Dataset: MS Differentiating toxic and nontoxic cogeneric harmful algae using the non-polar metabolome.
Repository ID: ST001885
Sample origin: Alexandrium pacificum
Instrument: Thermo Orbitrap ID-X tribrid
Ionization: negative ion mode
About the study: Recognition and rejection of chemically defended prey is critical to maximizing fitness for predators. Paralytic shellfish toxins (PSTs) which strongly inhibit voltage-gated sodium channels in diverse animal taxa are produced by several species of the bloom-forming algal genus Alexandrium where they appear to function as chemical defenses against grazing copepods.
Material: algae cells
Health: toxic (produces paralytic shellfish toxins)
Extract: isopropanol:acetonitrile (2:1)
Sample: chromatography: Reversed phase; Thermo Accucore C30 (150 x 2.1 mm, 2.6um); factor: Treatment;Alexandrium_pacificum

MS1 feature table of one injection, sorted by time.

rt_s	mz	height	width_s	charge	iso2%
113	415.174	2.3e5	5	-	-
113	741.389	1.7e5	15	-	-
113	503.315	1.7e5	2	-	-
113	753.443	1.5e5	29	-	-
113	643.352	1.4e5	6	-	-
113	757.475	1.4e5	10	-	-
113	683.347	1.9e5	23	-	-
113	803.535	1.8e5	4	-	-
113	767.459	1.4e5	6	-	-
114	823.543	4.9e5	7	1	-
114	536.372	3.8e5	6	-	-
114	866.567	3.3e5	4	1	-
114	440.196	3.2e5	5	-	-
114	511.068	1.8e5	6	-	-
114	303.200	1.4e5	5	-	-
114	491.194	8.6e5	6	1	-
114	537.184	7.3e5	4	1	-
114	869.548	7.3e5	6	1	-
114	413.177	5.2e5	6	1	-
114	609.328	4.2e5	6	-	-
114	478.126	2.1e5	5	-	-
114	445.188	2.0e5	5	-	-
114	395.153	2.0e5	4	-	-
115	717.407	1.0e6	4	1	-
115	461.268	5.6e5	6	1	39
115	1001.387	3.1e5	4	1	-
115	525.254	2.5e5	9	-	-
115	919.414	2.2e5	3	-	-
115	513.065	2.0e5	4	-	-
115	655.352	1.6e5	13	-	-
115	449.222	1.5e5	4	-	-
116	483.274	1.7e5	5	-	-
116	337.205	8.1e5	4	1	-
116	711.399	7.8e5	6	1	-
116	170.833	5.6e5	3	-	-
116	367.231	4.0e5	4	-	-
116	168.836	4.0e5	3	-	-
116	307.195	3.6e5	7	-	-
116	172.830	3.2e5	3	-	-
116	381.247	1.8e5	3	-	-
116	174.828	1.7e5	3	-	-
116	611.325	1.7e5	10	-	-
117	536.345	3.0e5	5	-	-
117	449.328	2.7e5	13	-	-
117	583.294	1.8e5	14	-	-
117	599.325	1.6e5	10	-	-
117	609.310	1.6e5	3	-	-
117	447.270	1.5e5	4	-	-
117	580.362	1.5e5	3	-	-
117	373.111	9.4e5	3	-	-
117	897.372	3.4e5	3	-	-
117	898.375	3.2e5	2	-	-
117	765.535	1.7e5	3	-	-
118	461.304	2.4e5	4	-	-
118	588.375	2.2e5	6	-	-
118	229.196	2.0e5	4	-	-
118	643.406	2.0e5	36	-	-
118	559.327	1.9e5	8	-	-
118	1159.555	1.7e5	6	-	-
118	583.385	6.3e5	30	-	-
118	463.238	4.9e5	4	-	-
118	565.374	3.5e5	22	-	-
118	828.567	3.4e5	3	-	-
118	417.211	3.0e5	7	-	-
118	445.273	2.9e5	8	-	-
118	264.161	2.2e5	8	-	-
118	685.417	1.8e5	55	-	-
118	697.416	1.6e5	7	-	-
119	553.376	9.1e5	34	-	-
119	381.243	8.0e5	3	1	-
119	509.349	6.1e5	29	-	-
119	695.437	3.3e5	15	-	-
119	393.301	2.7e5	7	-	-
119	615.447	1.9e5	12	-	-
119	557.369	4.9e5	25	-	-
119	305.179	2.7e5	12	-	-
119	515.396	2.3e5	3	-	-
119	519.370	1.5e5	6	-	-
120	821.436	1.1e6	7	1	-
120	1513.098	4.1e5	3	1	58
120	477.254	3.4e5	4	-	-
120	485.377	2.3e5	6	-	-
120	829.570	1.8e5	5	-	-
121	524.337	1.1e6	5	-	-
121	541.376	9.6e5	31	1	-
121	315.217	3.7e5	4	-	-
121	429.286	3.5e5	6	-	-
121	509.290	3.5e5	6	-	-
121	526.334	3.3e5	4	-	-
121	716.393	3.0e5	9	2	-
121	501.381	2.4e5	14	-	-
121	711.432	2.0e5	34	-	-
121	714.488	1.5e5	6	-	-
121	480.378	1.5e5	3	-	-
121	677.463	1.5e5	4	-	-
121	1164.721	9.6e5	4	1	30
121	602.352	6.4e5	6	1	-
121	627.411	4.6e5	31	-	-
121	618.386	2.9e5	9	-	-
121	1655.091	2.1e5	3	-	-
121	173.436	2.0e5	3	-	-
121	699.380	1.9e5	7	-	-
121	424.352	1.6e5	6	-	-
122	438.331	4.1e5	9	-	-
122	629.348	2.9e5	6	-	-
122	381.231	2.3e5	6	-	-
122	523.348	2.1e5	6	-	-
122	767.458	1.8e5	3	-	-
122	335.217	1.6e5	3	-	-
122	594.385	7.5e5	4	-	-
122	709.384	6.5e5	6	1	-
122	482.358	5.8e5	15	-	-
122	543.391	4.1e5	19	-	-
122	333.220	3.3e5	4	-	-
122	355.019	1.5e5	6	-	-
123	491.269	3.8e5	4	-	-
123	285.244	7.2e5	4	-	-
123	579.390	5.7e5	15	-	-
123	505.303	3.7e5	4	-	-
123	508.374	2.7e5	13	-	-
123	698.457	2.2e5	8	-	-
124	463.344	2.7e5	7	-	-
124	628.414	2.0e5	12	-	-
124	608.424	1.9e5	7	-	-
124	1565.965	1.4e5	12	-	-
124	425.258	5.1e5	3	-	-
124	613.341	3.7e5	4	-	-
124	525.344	3.4e5	10	-	-
124	809.506	1.9e5	7	-	-
124	781.474	1.8e5	18	-	-
124	799.522	1.7e5	5	-	-
124	435.312	1.6e5	4	-	-
125	375.127	9.6e5	3	-	-
125	383.328	5.1e5	4	-	-
125	560.380	4.0e5	4	-	-
125	275.202	3.6e5	3	-	-
125	381.247	3.1e5	4	-	-
125	329.233	3.0e5	5	-	-
125	583.294	3.0e5	3	-	-
125	670.420	2.6e5	7	-	-
125	601.432	2.2e5	11	-	-
125	699.195	5.3e5	5	1	-
125	585.400	4.8e5	16	1	-
125	541.249	3.6e5	4	-	-
125	469.285	3.4e5	2	-	-
125	489.336	3.0e5	5	-	-
125	558.409	2.5e5	8	-	-
125	156.981	2.2e5	5	-	-
125	584.461	1.8e5	6	-	-
126	497.258	8.4e5	3	-	-
126	505.285	5.1e5	3	-	-
126	341.306	4.9e5	7	-	-
126	790.511	4.3e5	3	-	-
126	638.435	3.2e5	11	-	-
126	669.367	2.3e5	3	-	-
126	580.393	2.1e5	18	-	-
127	611.416	1.0e6	15	-	-
127	351.221	9.2e5	4	-	-
127	401.164	6.5e5	3	-	-
127	399.348	6.1e5	7	-	-
127	598.440	6.1e5	10	-	-
127	987.515	4.9e5	3	1	-
127	489.278	4.8e5	3	-	-
127	699.469	3.3e5	20	-	-
127	671.438	3.1e5	12	-	-
127	615.411	2.4e5	3	-	-
127	725.448	2.4e5	13	-	-
127	765.479	2.2e5	10	-	-
127	494.358	2.2e5	19	-	-
127	586.440	2.0e5	14	-	-
127	685.215	6.2e5	3	1	-
127	521.386	5.9e5	19	-	-
127	557.405	5.2e5	10	-	-
127	593.405	5.1e5	17	-	-
127	391.252	4.7e5	3	-	-
127	609.400	4.5e5	34	-	-
127	665.427	3.9e5	8	-	-
127	709.453	3.7e5	17	-	-
127	795.527	3.3e5	8	-	-
127	501.287	2.8e5	3	-	-
127	676.415	2.8e5	4	-	-
127	498.425	1.9e5	8	-	-
128	597.400	1.1e6	14	1	-
128	513.381	1.0e6	10	-	-
128	859.452	9.7e5	5	1	-
128	697.489	9.0e5	16	-	-
128	812.941	8.4e5	7	-	-
128	651.447	7.5e5	9	1	-
128	423.291	4.8e5	5	-	-
128	727.500	3.7e5	22	-	-
128	353.215	3.7e5	6	-	-
128	739.464	3.2e5	17	-	-
128	685.489	2.8e5	17	-	-
128	624.420	2.7e5	6	-	-
128	622.440	2.6e5	7	-	-
128	600.456	2.5e5	11	-	-
128	793.511	2.4e5	9	-	-
128	752.504	2.1e5	6	-	-
128	421.332	1.1e6	4	1	-
128	625.432	1.1e6	15	1	-
